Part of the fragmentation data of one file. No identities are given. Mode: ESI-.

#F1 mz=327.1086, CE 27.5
301.0720 <21.7>; 289.0712 <17.2>; 257.0817 <11.1>; 215.0709 <29.5>; 179.0340 <12.5>; 172.0395 <8.7>; 165.0184 <14.8>; 161.0450 <8.7>; 151.0387 <7.9>; 149.0236 <13.9>; 148.0395 <8.0>; 137.0235 <26.2>; 135.0440 <8.2>; 125.0236 <22.4>; 123.0439 <11.7>; 113.0233 <13.7>; 109.0284 <23.6>; 101.0232 <44.5>; 83.0126 <21.2>; 73.0282 <52.5>; 71.0126 <37.0>; 59.0126 <100.0>

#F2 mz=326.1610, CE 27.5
326.1608 <100.0>; 308.1537 <4.4>; 241.1272 <4.1>; 240.1239 <67.2>; 223.0970 <26.0>; 222.1131 <24.5>; 213.1135 <5.7>; 191.0707 <5.4>; 185.1174 <3.9>; 183.0532 <10.3>; 179.1072 <11.9>; 178.1229 <2.6>; 169.1227 <12.2>; 151.1119 <3.0>; 125.0235 <4.9>; 123.0807 <2.6>; 102.0549 <29.2>; 100.0392 <3.4>; 98.0236 <4.1>; 97.0157 <2.9>; 96.0081 <4.8>; 84.0443 <7.9>

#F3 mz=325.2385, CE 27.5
325.2373 <39.5>; 307.1914 <3.6>; 294.2158 <3.3>; 293.2123 <43.8>; 265.2164 <3.0>; 230.0254 <14.0>; 227.1279 <2.4>; 216.0089 <3.0>; 211.0429 <4.6>; 201.1134 <2.7>; 198.0344 <10.3>; 197.0272 <100.0>; 184.0175 <5.5>; 183.0114 <61.4>; 167.1071 <17.9>; 139.1116 <4.3>; 135.0441 <4.6>; 125.0956 <3.0>; 119.0491 <6.4>; 111.0802 <2.4>; 79.9562 <2.7>; 59.0125 <2.7>

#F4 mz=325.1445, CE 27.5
325.1448 <6.8>; 307.1921 <2.9>; 203.1071 <28.4>; 201.1125 <9.3>; 189.0914 <34.6>; 185.1177 <3.3>; 177.0911 <5.1>; 171.1017 <5.5>; 147.0442 <6.2>; 136.0475 <4.1>; 135.0441 <100.0>; 134.0367 <3.5>; 125.0965 <3.0>; 121.0284 <11.4>; 120.0524 <2.5>; 119.0492 <63.8>; 111.0806 <2.2>; 109.0647 <1.8>; 109.0283 <5.3>; 107.0491 <2.8>; 93.0332 <7.0>; 91.0542 <6.9>

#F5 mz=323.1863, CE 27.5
323.1868 <8.8>; 305.1755 <23.9>; 287.1656 <6.6>; 279.1963 <8.4>; 263.1649 <6.4>; 249.1494 <27.1>; 233.1180 <11.0>; 223.1329 <6.0>; 209.1177 <8.1>; 201.1124 <11.8>; 189.1277 <11.0>; 187.0972 <9.6>; 171.1018 <100.0>; 151.0753 <9.9>; 135.0803 <11.4>; 125.0964 <21.2>; 109.0648 <29.8>; 97.0646 <10.5>; 95.0491 <43.6>; 71.0489 <25.0>; 59.0124 <5.5>; 57.0332 <6.8>

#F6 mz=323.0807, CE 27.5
323.0804 <9.5>; 243.1235 <1.0>; 96.9589 <100.0>; 79.9561 <1.2>; 59.0125 <1.1>

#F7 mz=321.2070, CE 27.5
321.2067 <100.0>; 306.1844 <8.0>; 303.1962 <5.8>; 289.1807 <18.8>; 249.1482 <6.5>; 235.1326 <9.4>; 177.1279 <33.6>; 151.0753 <8.2>; 149.0960 <11.7>; 141.0909 <5.3>; 137.0597 <13.0>; 130.0864 <8.4>; 127.0753 <6.6>; 111.0803 <5.1>; 111.0440 <66.2>; 109.0647 <12.0>; 109.0283 <6.1>; 97.0646 <5.3>; 93.0335 <5.4>; 83.0488 <6.1>; 81.0333 <6.4>; 71.0489 <30.1>

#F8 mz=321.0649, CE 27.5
321.0648 <5.9>; 96.9589 <100.0>; 79.9561 <1.1>; 59.0125 <1.4>

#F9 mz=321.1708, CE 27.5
321.1711 <46.8>; 303.1602 <13.4>; 265.1444 <36.9>; 185.1176 <23.0>; 171.1019 <20.1>; 167.0706 <11.0>; 151.0756 <100.0>; 149.0599 <12.3>; 135.0443 <10.3>; 125.0962 <60.5>; 123.0807 <9.1>; 121.0650 <7.3>; 121.0284 <9.4>; 111.0441 <12.5>; 109.0648 <20.9>; 107.0491 <15.6>; 97.0647 <9.1>; 95.0490 <73.8>; 93.0334 <10.8>; 81.0333 <10.2>; 71.0490 <13.9>; 57.0333 <6.1>

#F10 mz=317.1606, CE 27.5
317.1606 <75.8>; 244.1265 <2.5>; 243.1235 <45.4>; 227.1281 <2.5>; 226.1156 <5.4>; 225.1128 <100.0>; 207.1022 <36.7>; 200.1371 <5.6>; 199.1334 <93.6>; 197.1176 <2.5>; 181.1226 <23.3>; 163.1117 <9.7>; 127.1118 <5.5>; 125.0962 <10.3>; 99.0076 <24.1>; 97.0284 <4.1>; 96.9590 <3.6>; 91.0389 <4.1>; 89.0231 <3.0>; 71.0490 <4.6>; 71.0126 <5.5>; 59.0126 <7.7>

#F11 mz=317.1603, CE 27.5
317.1605 <87.3>; 299.1509 <2.5>; 243.1237 <44.5>; 227.1286 <5.0>; 226.1163 <5.7>; 225.1127 <100.0>; 207.1020 <31.8>; 200.1369 <4.3>; 199.1333 <85.0>; 197.1177 <4.5>; 181.1225 <22.0>; 171.1017 <2.3>; 163.1123 <7.3>; 127.1118 <3.1>; 125.0963 <6.3>; 99.0076 <17.9>; 97.0649 <2.0>; 97.0282 <3.4>; 91.0386 <5.3>; 71.0489 <5.0>; 71.0125 <5.4>; 59.0125 <7.4>

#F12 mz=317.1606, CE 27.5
317.1613 <54.7>; 273.1233 <5.3>; 244.1265 <6.5>; 243.1235 <100.0>; 227.1288 <3.1>; 226.1164 <6.2>; 225.1129 <90.1>; 209.1181 <8.1>; 208.1043 <2.7>; 207.1021 <46.9>; 200.1367 <2.7>; 199.1333 <37.3>; 181.1227 <51.8>; 163.1121 <18.3>; 125.0962 <11.1>; 99.0076 <29.9>; 97.0284 <5.1>; 96.9591 <9.0>; 83.0490 <3.7>; 71.0490 <6.1>; 71.0126 <6.1>; 59.0125 <10.3>

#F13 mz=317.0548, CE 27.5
317.0547 <100.0>; 225.0069 <12.9>; 206.9967 <2.1>; 191.0555 <1.2>; 164.9854 <9.6>; 152.9854 <5.3>; 148.9906 <4.5>; 136.9903 <1.1>; 134.9749 <4.3>; 125.0236 <2.7>; 122.9747 <1.9>; 106.9797 <2.5>; 101.0234 <1.8>; 96.9590 <1.7>; 94.9797 <11.4>; 87.0075 <2.4>; 85.0281 <2.2>; 80.9639 <54.5>; 79.9560 <6.6>; 78.9847 <5.1>; 73.0283 <1.2>; 71.0126 <6.3>

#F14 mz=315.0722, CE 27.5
315.0722 <72.6>; 165.0185 <2.2>; 163.0394 <1.4>; 154.0219 <1.0>; 153.0185 <35.7>; 152.0106 <76.8>; 151.0391 <2.4>; 123.0439 <1.6>; 123.0076 <1.3>; 121.0284 <1.4>; 109.0285 <34.8>; 108.0205 <100.0>; 101.0232 <1.3>; 95.0125 <1.9>; 85.0283 <2.5>; 71.0126 <2.3>

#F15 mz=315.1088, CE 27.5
315.1079 <2.2>; 199.2179 <1.1>; 182.9925 <1.9>; 169.0135 <1.6>; 154.0582 <4.0>; 153.0549 <100.0>; 139.0024 <5.4>; 124.0476 <3.1>; 123.0441 <90.4>; 109.0284 <1.8>; 108.0203 <1.3>; 95.0125 <3.1>; 93.0332 <1.3>; 71.0639 <2.4>; 71.0126 <1.6>; 59.0126 <1.5>

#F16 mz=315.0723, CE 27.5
315.0721 <50.0>; 165.0191 <1.2>; 153.0185 <21.9>; 152.0106 <60.2>; 151.0385 <1.4>; 123.0078 <1.2>; 121.0283 <1.2>; 113.0230 <1.4>; 110.0316 <1.4>; 109.0286 <26.0>; 108.0205 <100.0>; 95.0125 <2.1>; 85.0282 <2.0>; 71.0125 <2.1>

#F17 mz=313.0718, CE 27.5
313.0719 <11.2>; 225.0553 <6.6>; 181.0652 <4.3>; 180.0569 <1.0>; 122.0318 <2.9>; 121.0285 <100.0>

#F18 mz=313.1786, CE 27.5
313.1786 <100.0>; 311.1621 <2.6>; 298.1551 <1.1>; 295.1675 <1.7>; 293.1518 <1.1>; 283.1326 <1.0>; 246.1950 <2.2>; 245.1909 <24.5>; 243.1749 <2.6>; 227.1799 <3.3>; 217.1593 <3.1>; 209.0798 <2.1>; 207.0998 <9.3>; 175.0731 <1.7>; 147.0805 <1.8>; 139.1116 <2.4>; 121.1013 <8.5>; 119.0853 <1.0>; 93.0698 <0.8>; 93.0335 <2.3>; 59.0125 <1.0>; 57.0332 <1.3>

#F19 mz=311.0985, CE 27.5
227.8784 <4.5>; 191.0557 <17.9>; 161.0443 <5.6>; 149.0446 <32.1>; 131.0340 <10.9>; 113.0235 <8.8>; 101.0232 <51.9>; 99.0076 <52.2>; 97.0286 <4.1>; 96.9590 <14.0>; 89.0232 <100.0>; 85.0282 <5.4>; 83.0125 <6.3>; 73.0283 <15.7>; 72.9920 <5.2>; 71.0125 <63.4>; 59.0125 <62.2>; 53.9275 <4.0>; 53.0700 <4.1>

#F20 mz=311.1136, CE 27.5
269.1048 <1.7>; 166.0261 <3.6>; 161.0453 <2.8>; 125.0238 <1.0>; 113.0235 <2.3>; 101.0233 <4.9>; 99.0079 <1.6>; 96.9592 <2.0>; 85.0285 <3.1>; 83.0128 <1.3>; 73.0282 <1.8>; 71.0125 <6.5>; 59.0125 <100.0>

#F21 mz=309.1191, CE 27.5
309.1192 <81.0>; 301.2580 <3.4>; 291.1979 <3.7>; 276.2957 <3.3>; 272.3303 <4.5>; 237.0595 <3.7>; 179.0550 <4.3>; 129.0546 <24.2>; 119.0486 <4.1>; 119.0340 <15.8>; 113.0231 <15.4>; 111.0439 <4.9>; 101.0231 <27.1>; 95.0121 <4.5>; 89.0232 <36.7>; 85.0281 <9.9>; 72.9917 <5.4>; 71.0126 <35.8>; 59.0125 <100.0>

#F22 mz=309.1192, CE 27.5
309.1194 <73.0>; 265.9804 <3.9>; 237.0614 <2.8>; 207.9920 <8.9>; 147.0656 <10.3>; 129.0547 <13.4>; 128.0340 <7.2>; 127.0504 <4.7>; 119.0339 <17.9>; 113.0235 <15.6>; 101.0233 <26.7>; 96.9589 <7.7>; 95.0126 <3.1>; 89.0232 <38.5>; 85.0282 <11.9>; 83.0127 <3.3>; 75.0075 <8.1>; 72.9919 <3.4>; 71.0126 <40.8>; 59.0126 <100.0>; 58.0045 <3.0>; 57.0332 <3.0>

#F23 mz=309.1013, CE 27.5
309.1013 <10.8>; 265.1113 <6.2>; 134.9746 <2.1>; 80.9639 <100.0>; 71.0125 <3.1>

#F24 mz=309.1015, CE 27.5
309.1013 <22.9>; 291.1968 <1.0>; 227.1286 <4.6>; 178.9648 <29.8>; 152.9854 <3.1>; 127.1117 <1.7>; 90.9847 <100.0>; 84.0203 <2.6>; 80.9639 <54.8>; 79.9560 <2.8>; 71.0126 <2.5>; 69.8931 <1.8>; 64.9689 <3.4>; 63.9611 <14.7>

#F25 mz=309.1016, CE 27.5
309.1013 <22.2>; 291.1966 <4.9>; 227.1283 <4.2>; 178.9648 <28.9>; 152.9852 <1.9>; 129.1278 <1.3>; 127.1119 <2.8>; 97.0283 <1.0>; 91.9882 <1.0>; 90.9847 <100.0>; 84.0204 <2.3>; 80.9639 <48.8>; 79.9560 <3.0>; 71.0127 <3.0>; 64.9690 <3.3>; 63.9611 <15.5>

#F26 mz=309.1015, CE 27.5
309.1015 <10.8>; 265.1112 <5.3>; 134.9749 <1.6>; 80.9640 <100.0>; 71.0126 <2.8>

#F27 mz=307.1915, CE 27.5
307.1914 <23.1>; 290.1834 <8.0>; 289.1809 <100.0>; 246.1949 <4.4>; 245.1908 <55.8>; 209.1180 <8.7>; 191.1431 <8.6>; 179.0345 <5.0>; 165.1279 <5.0>; 153.1279 <3.8>; 151.1125 <7.7>; 149.0961 <4.5>; 135.0442 <4.2>; 123.0805 <9.1>; 123.0440 <6.1>; 121.0650 <3.8>; 109.0647 <7.4>; 97.0282 <9.0>; 95.0491 <4.6>; 81.0334 <4.4>; 80.0257 <4.1>; 59.0126 <9.6>

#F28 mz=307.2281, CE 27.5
307.2280 <100.0>; 213.1487 <0.5>; 179.0346 <1.4>; 135.0440 <1.2>; 107.8950 <0.5>; 96.9589 <0.6>; 75.0669 <0.5>

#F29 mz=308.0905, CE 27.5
308.0876 <3.1>; 180.0375 <6.4>; 179.0341 <7.5>; 163.0395 <1.0>; 161.0240 <1.0>; 151.0393 <10.8>; 150.0312 <3.6>; 137.0239 <1.1>; 136.0473 <8.0>; 135.0442 <100.0>; 134.0368 <2.9>; 126.0314 <1.0>; 125.0237 <3.1>; 124.0157 <5.8>; 121.0283 <3.2>; 111.0079 <1.0>; 108.0205 <3.2>; 107.0491 <2.5>; 85.0283 <1.8>

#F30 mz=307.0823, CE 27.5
307.0825 <9.7>; 289.0712 <1.1>; 180.0374 <2.4>; 179.0342 <61.7>; 161.0235 <4.7>; 151.0392 <5.1>; 150.0312 <1.7>; 136.0472 <2.3>; 135.0441 <100.0>; 134.0369 <2.7>; 133.0288 <2.6>; 125.0230 <1.5>; 124.0153 <2.7>; 121.0284 <1.2>; 109.0283 <1.9>; 108.0204 <1.7>; 107.0489 <1.4>; 85.0283 <1.0>; 59.0125 <1.9>

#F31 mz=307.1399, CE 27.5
307.1398 <100.0>; 187.0977 <1.7>; 146.0892 <2.0>; 145.0861 <61.1>; 141.0909 <2.1>; 129.0912 <2.9>; 127.0754 <2.1>; 119.0339 <6.9>; 113.0233 <6.9>; 101.0233 <13.2>; 99.0804 <25.7>; 95.0127 <2.3>; 89.0232 <17.9>; 87.0078 <1.0>; 85.0283 <5.8>; 83.0127 <2.1>; 73.0282 <1.8>; 72.9919 <1.8>; 71.0126 <23.3>; 59.0125 <52.0>; 58.0047 <1.8>; 55.0176 <1.7>

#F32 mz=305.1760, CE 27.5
305.1760 <100.0>; 288.1689 <7.4>; 287.1653 <89.3>; 261.1865 <2.9>; 249.1492 <15.2>; 243.1747 <10.9>; 233.1180 <10.0>; 205.1593 <11.9>; 189.1277 <18.0>; 165.0916 <12.3>; 161.0600 <3.5>; 147.0811 <5.4>; 135.0810 <4.2>; 121.0647 <6.9>; 119.0492 <2.8>; 109.0648 <16.5>; 107.0493 <2.9>; 95.0490 <19.9>; 93.0332 <2.9>; 81.0334 <4.3>; 71.0489 <49.3>; 59.0125 <6.6>

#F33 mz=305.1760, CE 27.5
305.1758 <100.0>; 288.1683 <6.3>; 287.1653 <66.9>; 249.1492 <12.0>; 243.1749 <10.3>; 233.1185 <5.7>; 205.1590 <8.2>; 189.1278 <11.2>; 185.1176 <2.8>; 165.0913 <10.1>; 161.0602 <3.3>; 147.0806 <2.4>; 135.0806 <13.2>; 125.0964 <4.5>; 121.0650 <5.0>; 109.0647 <12.6>; 106.0411 <2.7>; 95.0491 <13.8>; 93.0332 <2.5>; 71.0489 <32.6>; 59.0124 <2.4>; 57.0332 <2.4>

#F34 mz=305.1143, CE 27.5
305.1142 <9.2>; 261.1244 <7.1>; 244.0972 <1.2>; 233.0930 <3.8>; 218.1187 <1.7>; 218.0687 <2.1>; 139.0588 <3.6>; 138.0551 <100.0>; 136.0394 <1.0>; 122.0602 <2.0>; 122.0363 <5.5>; 120.0448 <1.3>; 96.0443 <5.6>; 94.0287 <2.0>; 82.0285 <4.4>; 71.0125 <1.3>; 59.0126 <2.8>

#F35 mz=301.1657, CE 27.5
301.1658 <7.0>; 227.1286 <5.2>; 209.1179 <1.9>; 184.1417 <5.1>; 183.1383 <100.0>; 165.1277 <3.6>

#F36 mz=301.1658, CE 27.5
301.1672 <1.1>; 228.1323 <1.2>; 227.1286 <10.5>; 210.1213 <4.6>; 209.1177 <100.0>; 199.1332 <1.9>; 191.1071 <1.1>; 165.1281 <2.3>; 163.1121 <4.1>; 139.0033 <1.1>; 119.0492 <1.1>; 111.0080 <1.0>; 107.0129 <1.0>; 96.9587 <1.6>; 95.0492 <1.0>; 84.0203 <1.2>; 83.0490 <4.2>; 81.0332 <1.2>; 80.0256 <2.0>

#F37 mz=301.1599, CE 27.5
301.1600 <100.0>; 299.1458 <0.5>; 286.1364 <1.7>; 285.1331 <0.6>; 258.7322 <0.5>; 217.0709 <2.0>; 151.0028 <1.2>; 123.0081 <0.7>

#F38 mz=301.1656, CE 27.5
301.1651 <6.8>; 227.1283 <4.9>; 209.1177 <2.1>; 184.1418 <5.0>; 183.1383 <100.0>; 165.1273 <3.4>; 91.0388 <1.0>

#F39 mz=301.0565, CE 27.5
301.0565 <100.0>; 283.0458 <5.3>; 169.0129 <6.1>; 168.0056 <62.9>; 151.0013 <2.4>; 149.9949 <28.8>; 126.0267 <1.6>; 125.0234 <48.9>; 124.0156 <18.1>; 123.0078 <4.5>; 107.0126 <1.2>; 97.0283 <3.0>; 95.0126 <1.2>; 83.0127 <1.0>; 81.0335 <0.9>; 69.0334 <2.4>

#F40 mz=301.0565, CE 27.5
301.0564 <100.0>; 283.0459 <8.0>; 169.0130 <9.5>; 168.0056 <84.1>; 151.0029 <3.4>; 149.9950 <30.4>; 126.0268 <2.2>; 125.0234 <61.4>; 124.0156 <18.0>; 123.0077 <4.1>; 107.0127 <2.1>; 97.0283 <2.7>; 95.0126 <0.9>; 83.0128 <1.8>; 81.0333 <1.2>; 69.0333 <2.9>

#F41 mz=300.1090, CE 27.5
300.1103 <3.1>; 199.0179 <1.4>; 181.0067 <1.1>; 180.0660 <1.6>; 155.0276 <1.8>; 139.0589 <2.6>; 138.0551 <100.0>; 138.0266 <1.6>; 137.0237 <1.3>; 123.9854 <1.4>; 123.0315 <15.3>; 120.0527 <1.0>; 100.0026 <3.3>; 98.0056 <2.5>; 93.0333 <1.5>; 89.0231 <1.7>; 71.0125 <1.8>; 70.9283 <1.2>; 68.0130 <1.3>; 59.0125 <3.0>

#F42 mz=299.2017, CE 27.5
299.2016 <100.0>

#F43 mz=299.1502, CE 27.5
299.1506 <18.4>; 226.1162 <7.0>; 225.1129 <100.0>; 208.1053 <1.8>; 207.1022 <53.9>; 181.1227 <19.0>; 163.1119 <7.9>; 142.0261 <4.4>; 136.0518 <1.5>; 135.0802 <1.4>; 125.0962 <11.5>; 123.0807 <1.9>; 119.0493 <2.6>; 110.0360 <2.3>; 109.0648 <2.0>; 99.0076 <9.1>; 97.0647 <2.7>; 97.0285 <7.5>; 87.0076 <5.6>; 71.0489 <2.5>; 59.0125 <2.9>; 57.0332 <1.3>

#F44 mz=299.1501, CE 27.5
299.1507 <21.7>; 255.1602 <1.5>; 226.1163 <5.9>; 225.1129 <100.0>; 208.1053 <3.2>; 207.1021 <57.0>; 197.1178 <1.4>; 181.1227 <17.6>; 163.1122 <8.1>; 142.0263 <3.6>; 137.0231 <1.3>; 136.0519 <1.7>; 135.0803 <1.5>; 125.0962 <11.8>; 123.0802 <1.2>; 110.0358 <1.9>; 109.0644 <2.5>; 99.0076 <10.6>; 97.0645 <3.1>; 97.0283 <7.5>; 71.0485 <2.6>; 59.0121 <4.4>

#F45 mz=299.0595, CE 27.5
166.0493 <5.5>; 137.0234 <9.2>; 136.9903 <14.4>; 135.9826 <100.0>; 132.0293 <21.7>; 117.9720 <25.7>; 113.0234 <8.0>; 101.0232 <8.7>; 89.0234 <12.1>; 88.0394 <13.2>; 87.8721 <4.5>; 87.0442 <4.3>; 85.0283 <7.3>; 80.9645 <4.5>; 74.9898 <17.7>; 73.9819 <6.8>; 72.9918 <44.0>; 71.0126 <12.5>; 70.9297 <8.6>; 70.9264 <9.8>; 63.9611 <39.7>; 59.0123 <20.6>

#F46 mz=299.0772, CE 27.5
299.0778 <1.8>; 152.0106 <1.2>; 138.0551 <17.6>; 138.0269 <2.5>; 137.0235 <100.0>; 123.0314 <1.2>; 119.0492 <2.0>; 119.0339 <1.5>; 113.0234 <1.9>; 108.0204 <1.1>; 101.0233 <2.5>; 94.0369 <1.6>; 93.0334 <61.0>; 89.0232 <4.6>; 85.0284 <2.0>; 71.0126 <5.5>; 59.0126 <7.2>

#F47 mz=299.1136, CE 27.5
152.0109 <3.2>; 138.0551 <100.0>; 138.0268 <3.9>; 137.0590 <2.9>; 137.0235 <79.5>; 123.0316 <13.8>; 119.0492 <22.3>; 119.0342 <13.9>; 113.0234 <11.8>; 109.0281 <2.3>; 108.0207 <10.5>; 101.0233 <18.3>; 100.0028 <2.5>; 98.0058 <2.9>; 93.0333 <64.6>; 89.0232 <32.9>; 85.0283 <6.6>; 72.9920 <3.2>; 71.0125 <30.1>; 69.8861 <6.8>; 59.0125 <48.7>; 58.0047 <2.9>

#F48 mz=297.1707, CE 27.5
282.0537 <2.3>; 279.1940 <1.1>; 224.1363 <6.1>; 223.1335 <100.0>; 213.8297 <1.3>; 206.1269 <1.3>; 205.1225 <12.3>; 195.1387 <11.7>; 179.1430 <3.3>; 179.1059 <1.7>; 167.1074 <5.0>; 122.9624 <1.2>; 121.0285 <2.9>; 119.0342 <1.4>; 113.0630 <1.2>; 101.0231 <1.4>; 89.0233 <2.8>; 85.0282 <1.5>; 71.0124 <3.4>; 69.0333 <2.6>; 59.0125 <9.1>; 57.0333 <1.4>

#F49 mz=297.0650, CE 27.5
297.0653 <15.0>; 217.1078 <7.4>; 171.1020 <2.8>; 155.1067 <2.0>; 96.9589 <100.0>; 87.0076 <1.9>; 79.9560 <1.0>

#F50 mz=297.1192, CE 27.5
297.1190 <25.8>; 272.9008 <3.8>; 179.0555 <10.9>; 161.0448 <12.3>; 142.9163 <4.0>; 135.0649 <22.2>; 131.0331 <5.1>; 119.0342 <25.8>; 113.0233 <25.9>; 101.0232 <44.4>; 95.0124 <3.9>; 89.0232 <68.6>; 87.0076 <4.5>; 85.8958 <3.8>; 85.0282 <18.1>; 75.0417 <4.3>; 73.0282 <5.9>; 71.0126 <68.8>; 69.8879 <13.1>; 69.8837 <9.9>; 59.0125 <100.0>; 57.0334 <4.0>

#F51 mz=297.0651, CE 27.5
297.0651 <9.8>; 217.1082 <2.2>; 96.9589 <100.0>

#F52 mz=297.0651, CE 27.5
297.0653 <15.4>; 217.1078 <6.6>; 171.1021 <3.4>; 155.1068 <2.4>; 96.9589 <100.0>; 79.9561 <1.0>

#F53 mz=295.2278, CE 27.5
295.2278 <100.0>; 278.2207 <4.6>; 277.2172 <59.2>; 259.2063 <0.7>; 203.2295 <0.6>; 172.1052 <1.3>; 171.1018 <46.8>; 151.1118 <0.6>; 141.1273 <1.3>; 125.0958 <1.7>; 59.0125 <1.2>; 57.0333 <0.9>; 56.0236 <0.6>

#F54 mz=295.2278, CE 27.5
295.2270 <100.0>; 277.2155 <9.1>; 251.2381 <1.6>; 225.1401 <2.1>; 224.1383 <0.7>; 197.1443 <0.9>; 197.1178 <2.2>; 196.1425 <1.4>; 171.1024 <1.3>; 169.1229 <3.4>; 151.1122 <0.8>; 141.1279 <1.6>; 125.0960 <0.9>; 119.0495 <1.0>; 89.1024 <0.8>; 71.0127 <1.3>; 59.0125 <4.3>; 57.0331 <0.6>

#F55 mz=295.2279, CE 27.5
295.2279 <100.0>; 278.2200 <3.4>; 277.2173 <47.3>; 225.1489 <2.3>; 209.1543 <4.9>; 196.1416 <2.0>; 195.1384 <40.2>; 177.1273 <1.0>; 171.1009 <1.5>; 161.0434 <0.9>; 157.1073 <0.9>; 150.0434 <0.9>; 141.0771 <0.9>; 119.0494 <3.7>; 113.0961 <1.6>; 97.0649 <0.8>; 71.0124 <1.9>; 70.0118 <3.4>; 70.0077 <1.7>; 64.0853 <0.9>; 59.0125 <9.6>

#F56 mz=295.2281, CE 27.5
295.2272 <100.0>; 279.0921 <1.0>; 278.2203 <4.2>; 278.1906 <0.8>; 277.2167 <45.8>; 277.1811 <11.2>; 251.2007 <1.5>; 195.1387 <5.3>; 191.9568 <0.8>; 171.1018 <33.6>; 143.0706 <0.9>; 99.0805 <0.9>; 67.0977 <0.8>; 59.0125 <5.3>; 57.0331 <1.1>; 53.0206 <0.8>

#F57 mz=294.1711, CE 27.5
294.1710 <100.0>; 277.1634 <2.0>; 276.1605 <26.1>; 251.0703 <3.6>; 250.1807 <2.8>; 239.0708 <6.2>; 238.0632 <1.6>; 233.1739 <5.0>; 232.1704 <56.3>; 225.0549 <2.2>; 209.1367 <1.8>; 208.1338 <39.2>; 206.1545 <2.4>; 191.1263 <1.6>; 190.1231 <36.1>; 189.0913 <2.8>; 164.1436 <21.6>; 162.1279 <8.3>; 146.0964 <1.7>; 134.0966 <2.1>; 85.0645 <2.8>; 85.0282 <2.2>

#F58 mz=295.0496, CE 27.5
295.0492 <6.3>; 96.9589 <100.0>; 79.9561 <1.2>; 59.0125 <2.2>

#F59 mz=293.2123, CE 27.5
293.2123 <100.0>; 276.2055 <1.4>; 275.2018 <13.2>; 256.1316 <5.1>; 231.2117 <1.5>; 224.1399 <1.9>; 223.1335 <12.6>; 196.1457 <2.3>; 195.1386 <14.8>; 179.1440 <1.8>; 177.1253 <1.1>; 157.9939 <1.0>; 118.8666 <1.1>; 71.0128 <1.1>; 70.0192 <5.5>; 59.0124 <1.0>

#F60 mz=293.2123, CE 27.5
293.2124 <100.0>; 197.1178 <3.5>; 185.1175 <9.8>; 149.0962 <2.4>; 141.1277 <1.4>; 125.0963 <5.4>; 123.0803 <1.0>; 105.9670 <0.9>; 97.0647 <1.0>; 57.0331 <1.1>

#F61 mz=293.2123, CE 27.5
293.2123 <100.0>; 275.2020 <3.7>; 249.2206 <2.2>; 195.1389 <4.2>; 179.1068 <1.9>; 177.1273 <1.1>; 171.1024 <2.6>; 167.1067 <3.1>; 149.0963 <0.9>; 139.1120 <2.5>; 121.1011 <1.5>; 114.1001 <0.9>; 113.0962 <24.2>; 97.0646 <1.0>; 70.9190 <1.4>; 70.9154 <1.7>; 59.0125 <4.0>; 57.0332 <7.2>; 50.0188 <0.8>

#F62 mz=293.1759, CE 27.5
293.1766 <5.6>; 239.9656 <1.0>; 237.1095 <4.7>; 236.1293 <2.6>; 236.1051 <78.1>; 222.1582 <6.2>; 221.1542 <100.0>; 220.1466 <46.3>; 218.0944 <1.3>; 207.1387 <1.5>; 205.1232 <5.8>; 192.1146 <6.6>; 177.0915 <5.5>; 148.0525 <1.1>; 71.0126 <6.7>; 70.0278 <1.8>; 70.0238 <5.7>

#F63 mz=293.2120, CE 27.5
293.2122 <100.0>; 275.2013 <7.1>; 275.1674 <1.2>; 256.1311 <1.8>; 236.1039 <1.0>; 228.1374 <1.2>; 223.1335 <7.6>; 221.1543 <1.0>; 211.1334 <2.1>; 205.1589 <0.9>; 199.1342 <0.9>; 196.1432 <1.2>; 195.1383 <12.1>; 179.1434 <1.3>; 121.0285 <1.3>; 113.0967 <1.1>; 111.0806 <0.9>; 96.9590 <1.3>; 93.0332 <0.7>; 71.0124 <0.8>; 59.0125 <2.4>; 57.0332 <1.4>

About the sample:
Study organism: Artocarpus heterophyllus
MS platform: Q Exactive
Title: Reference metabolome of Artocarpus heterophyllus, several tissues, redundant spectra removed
